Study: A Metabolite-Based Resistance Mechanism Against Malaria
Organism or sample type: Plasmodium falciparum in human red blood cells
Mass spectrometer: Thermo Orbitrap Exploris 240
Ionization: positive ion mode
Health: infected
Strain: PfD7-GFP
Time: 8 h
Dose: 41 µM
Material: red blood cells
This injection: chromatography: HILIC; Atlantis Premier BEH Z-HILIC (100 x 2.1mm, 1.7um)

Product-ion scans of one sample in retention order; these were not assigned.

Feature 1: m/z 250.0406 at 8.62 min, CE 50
250.041:100 235.018:96 135.079:57 136.087:42 111.882:21 71.928:20

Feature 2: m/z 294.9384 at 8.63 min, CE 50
90.977:100 158.965:25 107.163:12 57.931:12 56.596:11 77.498:10 66.174:10

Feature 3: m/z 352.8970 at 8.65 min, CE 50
80.948:100 90.977:75 94.562:16 56.234:16 295.447:14 106.030:14 231.480:14 83.207:13

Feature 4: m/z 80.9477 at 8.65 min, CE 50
80.948:100 41.421:21 57.802:20 71.353:19

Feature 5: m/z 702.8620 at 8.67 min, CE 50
226.950:100 90.977:92 158.964:52 139.170:39

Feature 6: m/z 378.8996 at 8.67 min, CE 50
66.425:100 109.912:92 165.143:80 146.769:78 235.167:74 94.231:70 82.231:68

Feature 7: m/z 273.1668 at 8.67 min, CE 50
273.168:100 167.073:40 63.942:37 56.082:36

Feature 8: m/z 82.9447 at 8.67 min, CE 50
42.034:100 45.178:4 54.414:4

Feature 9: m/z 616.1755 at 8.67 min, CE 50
616.176:100 557.165:92 498.146:73 497.142:40 404.425:14

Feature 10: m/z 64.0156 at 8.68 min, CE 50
64.016:100 59.919:39 62.354:36

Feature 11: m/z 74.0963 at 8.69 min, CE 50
74.096:100 46.065:12

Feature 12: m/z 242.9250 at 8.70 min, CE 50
235.539:100 93.866:98 138.358:93 53.057:86

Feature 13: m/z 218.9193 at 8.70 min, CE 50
82.945:100 94.807:23 94.800:22 100.933:21 57.862:19 126.055:18

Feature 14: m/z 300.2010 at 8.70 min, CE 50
166.754:100 167.875:83 68.320:77

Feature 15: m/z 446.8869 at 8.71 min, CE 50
62.680:100 68.537:93 88.177:89 53.674:82 325.617:81 181.691:80

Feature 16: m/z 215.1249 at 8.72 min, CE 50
104.819:100 57.124:97

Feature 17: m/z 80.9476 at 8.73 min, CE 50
80.948:100 58.732:42 48.632:41 45.113:40 49.089:39 51.169:38 42.896:35

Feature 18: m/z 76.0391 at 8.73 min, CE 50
62.407:100 76.039:95 41.346:94 58.065:92 44.854:91

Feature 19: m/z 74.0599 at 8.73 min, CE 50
46.065:100 74.060:5

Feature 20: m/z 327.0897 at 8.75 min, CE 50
327.090:100 94.015:78 82.146:77 59.343:76 75.382:73 55.972:71 295.463:71 290.409:67 61.336:66 98.394:65 83.852:62

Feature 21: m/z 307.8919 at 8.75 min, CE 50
90.977:100 108.209:60 79.703:58 59.578:56 91.504:56 58.073:55 55.036:55 121.728:54

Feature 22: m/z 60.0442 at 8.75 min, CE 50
60.044:100 43.018:34 42.034:2 42.268:1 48.782:1

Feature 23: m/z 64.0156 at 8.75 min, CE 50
64.016:100 58.264:54

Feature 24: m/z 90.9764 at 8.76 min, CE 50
82.427:100 44.564:98 46.460:95 59.686:95

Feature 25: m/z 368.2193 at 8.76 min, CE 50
285.270:100 349.851:95 145.072:94 112.968:93 320.025:88 61.956:87 240.876:85 354.886:85 210.812:84 304.312:84 201.815:84 312.783:82 348.748:81 82.888:81

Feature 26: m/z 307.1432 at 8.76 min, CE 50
90.977:100 187.054:90 77.268:69 88.011:69 73.453:67

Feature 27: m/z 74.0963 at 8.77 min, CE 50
74.096:100 46.065:10

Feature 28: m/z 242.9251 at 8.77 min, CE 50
149.505:100 165.367:100 77.236:97 102.103:95 167.149:90

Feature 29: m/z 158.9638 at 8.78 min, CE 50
72.081:100 44.049:56 90.976:52 144.025:43 131.117:43

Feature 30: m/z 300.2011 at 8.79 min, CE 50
60.311:100 77.088:93 77.043:91 207.257:89 94.509:88 70.209:84
